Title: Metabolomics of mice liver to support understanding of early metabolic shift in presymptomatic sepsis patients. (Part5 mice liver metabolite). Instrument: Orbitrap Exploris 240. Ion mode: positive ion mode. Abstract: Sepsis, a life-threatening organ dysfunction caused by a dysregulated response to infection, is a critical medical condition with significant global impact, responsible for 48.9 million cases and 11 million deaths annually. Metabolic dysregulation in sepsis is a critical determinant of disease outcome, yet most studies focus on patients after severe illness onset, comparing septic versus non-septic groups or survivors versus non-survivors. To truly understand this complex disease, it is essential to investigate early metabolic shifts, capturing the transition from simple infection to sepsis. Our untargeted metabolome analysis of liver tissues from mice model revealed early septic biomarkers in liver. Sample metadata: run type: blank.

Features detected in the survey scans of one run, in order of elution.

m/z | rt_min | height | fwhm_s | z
287.269 | 11.14 | 6.2e4 | 4 | -
495.224 | 11.16 | 8.3e4 | 7 | -
820.500 | 11.17 | 4.3e5 | 7 | 1
253.180 | 11.17 | 8.0e4 | 22 | -
585.441 | 11.17 | 7.7e4 | 5 | -
629.467 | 11.17 | 6.9e4 | 5 | -
113.096 | 11.17 | 6.4e4 | 9 | -
292.285 | 11.18 | 3.4e5 | 5 | -
297.241 | 11.18 | 2.1e5 | 6 | -
675.262 | 11.18 | 1.3e5 | 5 | -
269.211 | 11.18 | 7.9e4 | 11 | -
267.231 | 11.18 | 7.5e4 | 16 | -
97.101 | 11.18 | 6.5e4 | 4 | -
285.298 | 11.18 | 6.4e4 | 6 | -
225.185 | 11.18 | 6.2e4 | 7 | -
659.288 | 11.19 | 3.0e5 | 6 | -
637.306 | 11.19 | 2.4e5 | 6 | 1
512.316 | 11.19 | 1.2e5 | 4 | -
491.309 | 11.19 | 1.1e5 | 40 | -
407.336 | 11.19 | 9.8e4 | 3 | -
144.983 | 11.19 | 8.0e4 | 7 | -
163.075 | 11.19 | 7.8e4 | 35 | -
631.393 | 11.20 | 7.4e4 | 5 | -
123.055 | 11.20 | 6.8e4 | 9 | -
152.969 | 11.20 | 6.6e4 | 7 | -
213.160 | 11.20 | 6.4e4 | 11 | -
776.473 | 11.21 | 4.4e5 | 6 | 1
513.322 | 11.21 | 1.1e5 | 57 | -
389.306 | 11.21 | 1.0e5 | 3 | -
143.070 | 11.21 | 7.7e4 | 24 | -
127.112 | 11.21 | 7.2e4 | 17 | -
434.852 | 11.21 | 7.1e4 | 28 | -
496.421 | 11.21 | 5.6e4 | 9 | -
291.195 | 11.21 | 5.6e4 | 4 | -
415.211 | 11.22 | 8.2e4 | 5 | -
804.489 | 11.22 | 7.5e4 | 8 | -
331.889 | 11.22 | 6.0e4 | 4 | -
411.319 | 11.23 | 9.2e4 | 4 | -
199.133 | 11.23 | 7.0e4 | 13 | -
155.047 | 11.23 | 6.5e4 | 9 | -
127.075 | 11.23 | 6.5e4 | 7 | -
153.127 | 11.23 | 6.2e4 | 4 | -
193.970 | 11.23 | 5.9e4 | 6 | -
343.296 | 11.23 | 5.8e4 | 5 | -
230.183 | 11.24 | 6.9e4 | 23 | -
215.126 | 11.24 | 6.0e4 | 10 | -
732.448 | 11.26 | 3.2e5 | 6 | 1
347.126 | 11.26 | 7.3e4 | 18 | -
571.462 | 11.26 | 7.0e4 | 5 | -
472.781 | 11.26 | 6.6e4 | 10 | -
197.117 | 11.26 | 6.5e4 | 14 | -
73.969 | 11.26 | 6.3e4 | 9 | -
326.147 | 11.26 | 6.2e4 | 9 | -
470.351 | 11.27 | 1.2e5 | 20 | -
183.174 | 11.27 | 8.6e4 | 10 | -
521.829 | 11.27 | 7.7e4 | 13 | -
469.296 | 11.27 | 7.5e4 | 5 | -
495.224 | 11.27 | 7.4e4 | 3 | -
565.855 | 11.27 | 7.2e4 | 18 | -
287.149 | 11.27 | 6.4e4 | 5 | -
187.133 | 11.27 | 6.4e4 | 3 | -
670.233 | 11.27 | 6.1e4 | 5 | -
269.247 | 11.28 | 3.1e5 | 7 | -
556.342 | 11.28 | 1.3e5 | 6 | -
131.070 | 11.28 | 7.4e4 | 20 | -
258.214 | 11.28 | 7.3e4 | 15 | -
309.240 | 11.29 | 1.2e5 | 11 | -
448.336 | 11.29 | 1.1e5 | 5 | -
315.253 | 11.29 | 1.1e5 | 7 | -
187.096 | 11.29 | 6.8e4 | 10 | -
527.435 | 11.29 | 6.5e4 | 7 | -
688.421 | 11.30 | 3.0e5 | 7 | 1
280.263 | 11.30 | 2.2e5 | 5 | -
557.348 | 11.30 | 1.2e5 | 58 | -
121.101 | 11.30 | 8.3e4 | 80 | -
189.112 | 11.30 | 7.7e4 | 15 | -
183.138 | 11.30 | 7.7e4 | 14 | -
632.277 | 11.30 | 6.4e4 | 14 | -
213.160 | 11.30 | 5.7e4 | 5 | -
327.078 | 11.31 | 8.2e4 | 101 | -
471.796 | 11.31 | 7.2e4 | 5 | -
455.288 | 11.31 | 6.3e4 | 4 | -
644.395 | 11.32 | 2.6e5 | 5 | 1
600.369 | 11.32 | 1.8e5 | 6 | 1
193.122 | 11.32 | 9.0e4 | 13 | -
595.372 | 11.32 | 7.7e4 | 7 | -
311.258 | 11.32 | 7.4e4 | 3 | -
349.238 | 11.33 | 1.7e5 | 5 | -
452.359 | 11.33 | 1.5e5 | 5 | -
87.085 | 11.33 | 9.8e4 | 11 | -
109.065 | 11.33 | 9.4e4 | 99 | -
291.195 | 11.33 | 7.1e4 | 7 | -
467.301 | 11.33 | 6.5e4 | 5 | -
152.969 | 11.33 | 6.1e4 | 5 | -
834.612 | 11.33 | 5.9e4 | 10 | -
289.274 | 11.34 | 2.0e5 | 22 | -
426.324 | 11.34 | 1.2e5 | 6 | -
479.371 | 11.34 | 9.0e4 | 35 | -
246.178 | 11.34 | 8.1e4 | 11 | -
359.243 | 11.37 | 7.7e4 | 14 | -
255.158 | 11.37 | 7.5e4 | 14 | -
499.765 | 11.37 | 7.3e4 | 8 | -
284.267 | 11.37 | 7.1e4 | 18 | -
483.409 | 11.37 | 7.0e4 | 5 | -
790.589 | 11.38 | 1.5e5 | 7 | 1
467.875 | 11.38 | 8.9e4 | 45 | -
257.190 | 11.38 | 7.3e4 | 4 | -
244.191 | 11.38 | 6.7e4 | 29 | -
111.080 | 11.38 | 6.2e4 | 5 | -
285.206 | 11.38 | 6.0e4 | 5 | -
543.842 | 11.39 | 8.4e4 | 19 | -
279.232 | 11.39 | 7.7e4 | 8 | -
153.127 | 11.39 | 6.5e4 | 4 | -
88.087 | 11.39 | 6.3e4 | 6 | -
549.507 | 11.39 | 6.1e4 | 5 | -
804.489 | 11.39 | 6.0e4 | 6 | -
172.170 | 11.39 | 6.0e4 | 12 | -
190.988 | 11.39 | 5.9e4 | 5 | -
143.107 | 11.39 | 5.9e4 | 6 | -
701.409 | 11.40 | 1.2e5 | 221 | -
404.311 | 11.40 | 9.7e4 | 7 | -
98.079 | 11.40 | 8.7e4 | 140 | -
99.080 | 11.40 | 8.7e4 | 73 | -
502.840 | 11.40 | 5.4e4 | 7 | -
129.048 | 11.40 | 5.3e4 | 4 | -
716.438 | 11.41 | 6.6e4 | 5 | -
181.987 | 11.41 | 6.4e4 | 7 | -
691.350 | 11.42 | 1.8e5 | 49 | -
600.698 | 11.42 | 8.0e4 | 39 | -
402.358 | 11.42 | 5.9e4 | 4 | -
702.537 | 11.43 | 4.3e5 | 8 | 1
746.563 | 11.43 | 3.1e5 | 8 | 1
323.916 | 11.43 | 8.6e4 | 48 | -
148.977 | 11.43 | 7.5e4 | 5 | -
196.126 | 11.43 | 6.6e4 | 4 | -
281.912 | 11.44 | 9.6e4 | 22 | -
469.296 | 11.44 | 7.4e4 | 5 | -
253.946 | 11.44 | 7.1e4 | 5 | -
470.351 | 11.44 | 6.9e4 | 3 | -
127.112 | 11.44 | 6.7e4 | 8 | -
760.463 | 11.45 | 8.2e4 | 9 | -
139.112 | 11.45 | 8.1e4 | 71 | -
125.032 | 11.45 | 8.1e4 | 20 | -
269.174 | 11.45 | 6.2e4 | 5 | -
471.795 | 11.46 | 2.9e5 | 3 | -
470.812 | 11.46 | 2.3e5 | 7 | -
521.773 | 11.46 | 2.0e5 | 5 | -
483.816 | 11.46 | 1.8e5 | 5 | -
549.455 | 11.46 | 1.4e5 | 19 | -
469.799 | 11.46 | 9.0e4 | 7 | -
185.154 | 11.46 | 7.0e4 | 6 | -
213.185 | 11.46 | 6.9e4 | 14 | -
517.779 | 11.46 | 6.8e4 | 7 | -
422.311 | 11.46 | 6.5e4 | 5 | -
72.044 | 11.47 | 8.8e4 | 114 | -
551.346 | 11.47 | 7.9e4 | 12 | -
131.070 | 11.47 | 7.1e4 | 5 | -
136.990 | 11.47 | 6.8e4 | 27 | -
150.112 | 11.47 | 6.2e4 | 5 | -
245.051 | 11.47 | 5.9e4 | 10 | -
106.086 | 11.47 | 5.7e4 | 7 | -
268.227 | 11.47 | 5.0e4 | 4 | -
678.338 | 11.49 | 4.7e5 | 111 | -
294.920 | 11.49 | 4.0e5 | 6 | -
331.889 | 11.49 | 1.0e5 | 12 | -
507.319 | 11.49 | 7.9e4 | 5 | -
492.364 | 11.49 | 7.9e4 | 22 | -
199.133 | 11.49 | 7.0e4 | 12 | -
144.983 | 11.49 | 6.4e4 | 13 | -
361.222 | 11.49 | 5.7e4 | 4 | -
198.185 | 11.50 | 8.0e4 | 47 | -
87.077 | 11.51 | 2.2e5 | 12 | -
315.134 | 11.51 | 7.6e4 | 33 | -
617.385 | 11.51 | 7.3e4 | 11 | -
431.778 | 11.51 | 6.7e4 | 11 | -
655.335 | 11.51 | 6.1e4 | 7 | -
88.022 | 11.51 | 5.7e4 | 16 | -
336.326 | 11.52 | 7.8e4 | 11 | -
529.332 | 11.52 | 7.1e4 | 8 | -
511.327 | 11.52 | 6.2e4 | 15 | -
469.329 | 11.53 | 9.0e4 | 36 | -
440.869 | 11.53 | 8.6e4 | 7 | -
75.811 | 11.54 | 7.9e4 | 75 | -
489.315 | 11.54 | 7.4e4 | 5 | -
347.125 | 11.54 | 6.5e4 | 6 | -
197.117 | 11.54 | 6.0e4 | 5 | -
548.452 | 11.55 | 4.0e5 | 21 | -
513.415 | 11.55 | 3.0e5 | 18 | 1
569.382 | 11.55 | 1.1e5 | 18 | -
279.232 | 11.55 | 8.9e4 | 41 | -
564.359 | 11.55 | 8.6e4 | 31 | -
747.567 | 11.55 | 8.5e4 | 3 | -
369.384 | 11.55 | 7.9e4 | 9 | -
129.048 | 11.55 | 7.4e4 | 6 | -
631.393 | 11.55 | 6.6e4 | 15 | -
584.437 | 11.55 | 6.6e4 | 4 | -
127.112 | 11.55 | 6.0e4 | 4 | -
579.362 | 11.56 | 8.0e4 | 18 | -
123.055 | 11.56 | 6.5e4 | 7 | -
532.710 | 11.56 | 6.0e4 | 8 | -
